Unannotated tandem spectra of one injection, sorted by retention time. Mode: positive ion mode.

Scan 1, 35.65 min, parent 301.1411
137.1438:51 147.1832:17 149.1324:23 151.8530:19 171.1706:17 207.2007:39 217.2649:67 219.2467:45 233.1091:23 248.2073:36 256.2200:36 284.3014:100

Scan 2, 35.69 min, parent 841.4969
93.0701:4 95.0856:5 120.9662:61 171.1380:26 172.1414:6 184.0733:44 195.0028:14 227.2002:4 283.2632:26 284.2665:11 337.2738:100 359.2557:20 385.2739:73 407.2557:88 457.2327:48 487.2147:5 505.2321:76 658.5109:10

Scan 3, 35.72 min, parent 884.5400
481.4020:4 524.4617:4 636.4856:6 699.6890:14 743.6963:10 770.3896:5 772.7584:5 797.5560:16 820.7402:4 824.9026:6 825.6415:8 826.7611:6 848.8666:11 849.8666:9 852.7712:10 866.6803:100 867.7067:9 876.1166:6

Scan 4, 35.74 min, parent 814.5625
184.0829:36 478.4282:18 496.4195:16 594.4978:71 608.5276:12 629.6885:23 634.6749:5 655.6190:5 673.6998:40 700.8381:5 701.7727:23 702.7106:18 771.7256:8 778.7324:21 796.7004:100

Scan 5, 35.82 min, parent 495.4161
109.0620:5 150.9696:8 183.1354:4 184.0492:7 239.1795:4 267.2399:4 393.3222:4 435.3757:29 437.3640:11 439.3471:34 449.5158:4 450.4426:5 451.3590:6 459.4861:5 463.4891:4 477.4396:100 478.4507:18 486.6826:5

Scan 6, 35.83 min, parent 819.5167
184.0369:10 337.2935:18 385.3203:10 483.2893:4 634.4556:4 647.6219:9 678.6096:10 679.5413:31 718.6803:6 719.5997:39 783.7358:4 801.7047:100

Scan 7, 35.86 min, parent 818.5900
184.0296:11 633.6744:4 677.6284:6 678.5732:37 718.5907:47 782.7063:4 800.6853:100

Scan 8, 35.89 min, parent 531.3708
277.3251:5 313.3656:5 341.3313:5 353.3088:5 363.7487:4 435.4658:4 457.3937:6 473.4340:16 475.3278:16 485.5091:5 486.5037:11 487.5505:4 495.5543:10 496.4141:10 499.4613:4 512.4986:6 513.4742:100 514.3841:13

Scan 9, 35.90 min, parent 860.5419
184.0390:5 392.3972:11 469.4211:7 524.3331:5 675.5551:19 694.6310:5 701.6521:7 719.6610:12 773.6013:4 801.7034:18 810.7223:10 816.6644:7 817.6982:4 824.7063:19 826.7351:6 828.6031:13 842.6910:100 843.6962:12

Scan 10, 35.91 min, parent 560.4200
152.9421:19 166.8095:20 190.0905:17 197.7733:16 317.7580:19 322.1598:27 361.1935:40 398.4680:17 417.2560:100 473.3193:59 515.3177:29

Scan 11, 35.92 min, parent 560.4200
425.4425:5 441.3864:6 442.3605:7 473.3472:100 474.3990:9 498.4257:7 500.4880:9 502.4411:8 503.5785:7 504.5120:11 514.5699:9 515.4686:31 516.3584:6 524.5553:4 525.3572:10 541.5651:19 542.4943:69 543.4189:36

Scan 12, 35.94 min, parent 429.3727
175.0970:6 189.1210:3 229.2200:5 243.2079:4 253.2627:4 257.2415:3 271.2736:5 295.2647:5 303.1679:7 313.3111:6 318.9336:13 341.0630:13 369.3204:4 373.3300:6 383.4076:6 393.3922:56 411.4062:100 412.3749:4

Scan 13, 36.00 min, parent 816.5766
184.0612:38 675.6526:12 678.6085:11 739.6542:7 798.7025:100

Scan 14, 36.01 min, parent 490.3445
206.2421:5 252.2859:6 327.0757:7 378.3471:5 403.4594:5 414.4368:5 420.2193:5 430.4796:13 431.3096:7 433.0111:6 444.7108:6 448.3932:7 449.3408:5 454.5345:8 458.4551:7 462.5510:5 472.5285:100 473.5188:74

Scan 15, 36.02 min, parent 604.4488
132.1041:100 320.3145:4 463.4861:5 473.4024:9 544.4205:4 545.4474:4 572.5358:5 578.5995:3 585.8165:11 586.6019:33 587.5450:13

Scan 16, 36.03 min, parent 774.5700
184.0541:24 185.0342:6 633.6033:100 713.5845:4 756.6564:65

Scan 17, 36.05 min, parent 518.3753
361.1928:65 417.2556:100 473.3178:50

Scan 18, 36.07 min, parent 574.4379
279.3481:16 284.3301:17 300.2006:9 317.2540:15 389.3921:15 399.3582:19 469.2228:9 473.4467:41 511.4827:10 514.4235:18 515.5392:32 516.5219:74 518.4733:33 529.4966:15 539.5768:12 555.6519:21 556.5370:100 557.5641:77

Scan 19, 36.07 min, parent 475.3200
306.1325:5 307.1349:4 361.1941:11 362.1965:66 363.1994:100 418.2590:26 419.2620:88 475.3245:21

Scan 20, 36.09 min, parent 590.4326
324.2936:3 447.4670:4 530.5789:9 531.5622:5 534.3668:3 545.5300:11 560.5021:5 571.7686:7 572.6631:46 573.5236:100 582.3725:5

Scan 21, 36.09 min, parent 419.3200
95.0862:4 97.0282:4 97.1011:4 109.1013:5 111.1169:3 121.1016:5 123.0810:3 125.0598:28 149.0234:66 153.0547:100 167.0703:11 195.1012:4 209.1169:5 306.1343:16 307.1367:22 362.1971:15 363.1996:50 401.3889:8

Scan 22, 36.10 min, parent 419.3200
125.0826:4 127.0750:70 149.0196:5 153.1166:8 167.1073:6 275.0887:93 279.2476:9 293.1963:81 321.2969:6 335.2700:10 349.3897:10 361.3780:6 362.2700:32 363.2386:100 383.3624:5 391.4318:22 401.3944:46 402.3985:4

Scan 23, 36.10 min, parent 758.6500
184.0733:100 185.0768:3 284.3312:53 285.3346:62 286.3381:20 617.5139:9

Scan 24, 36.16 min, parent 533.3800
311.3630:6 407.3987:6 417.3837:8 445.4769:22 459.3978:6 473.4504:31 474.3783:61 475.3921:9 476.3542:5 477.4703:5 487.6648:5 497.5255:15 498.5718:7 501.4934:100 514.5833:15 515.4980:81 516.5255:13 524.9189:5

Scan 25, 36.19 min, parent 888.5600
184.0416:7 284.3347:6 485.2809:4 486.2444:3 509.3043:4 510.4192:3 692.5864:5 693.5388:28 722.5385:82 723.1409:5 730.5670:28 736.5662:48 829.7339:4 852.6201:33 870.6669:100 871.5413:5

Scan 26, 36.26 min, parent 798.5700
184.0928:35 185.1046:5 407.3355:13 435.3604:3 515.5121:4 530.3541:8 558.3909:4 639.6744:3 657.6550:21 675.7212:3 739.6531:15 755.6395:13 762.7480:12 780.6890:100

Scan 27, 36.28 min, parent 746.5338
184.0461:100 284.3356:4 605.5994:19 728.6124:17 729.6594:5

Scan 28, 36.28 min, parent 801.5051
95.0858:6 98.9846:4 109.1013:4 119.0854:3 125.0003:5 131.0854:3 155.0106:7 184.0734:100 185.0770:13 186.0771:4 311.2387:6 337.2742:11 660.4673:4

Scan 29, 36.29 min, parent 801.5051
184.1370:9 311.2783:5 337.3192:23 385.3027:9 465.3941:6 573.6501:4 616.3369:6 642.7168:6 647.7117:6 659.7329:4 660.6447:21 661.5460:3 709.6339:7 727.6334:12 758.6266:7 765.7267:8 783.7120:100 784.7239:3

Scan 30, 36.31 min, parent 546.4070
313.3019:4 361.4142:5 403.4286:3 417.4296:4 458.3715:3 473.3997:78 483.4933:3 486.4507:4 487.3868:14 488.3610:6 490.5126:4 511.5092:11 527.7691:8 528.5096:54 529.4608:100 530.0681:5 538.3408:4

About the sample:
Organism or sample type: Mus musculus; MERS coronavirus
Instrument: LTQ Orbitrap Velos
Study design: Lipidomics of lungs from hDPP4 transgenic mice infected with mouse-adapted icMERS-CoV at two doses, compared with mock-infected controls, sampled on days 2, 4 and 7. The study is part of a multi-omics compendium of host responses to viral infection.
Treatment: icMERS-CoV MA1 infection, 5x10^4 pfu
Time: day 2
Material: lung
Strain: C57BL/6J-hDPP4
Method: lipidomics LC-MS/MS positive mode, LTQ Orbitrap Velos, HSS T3
Dose: 5x10^4 pfu
Dataset: Mouse lung lipidome response to an icMERS coronavirus MM001
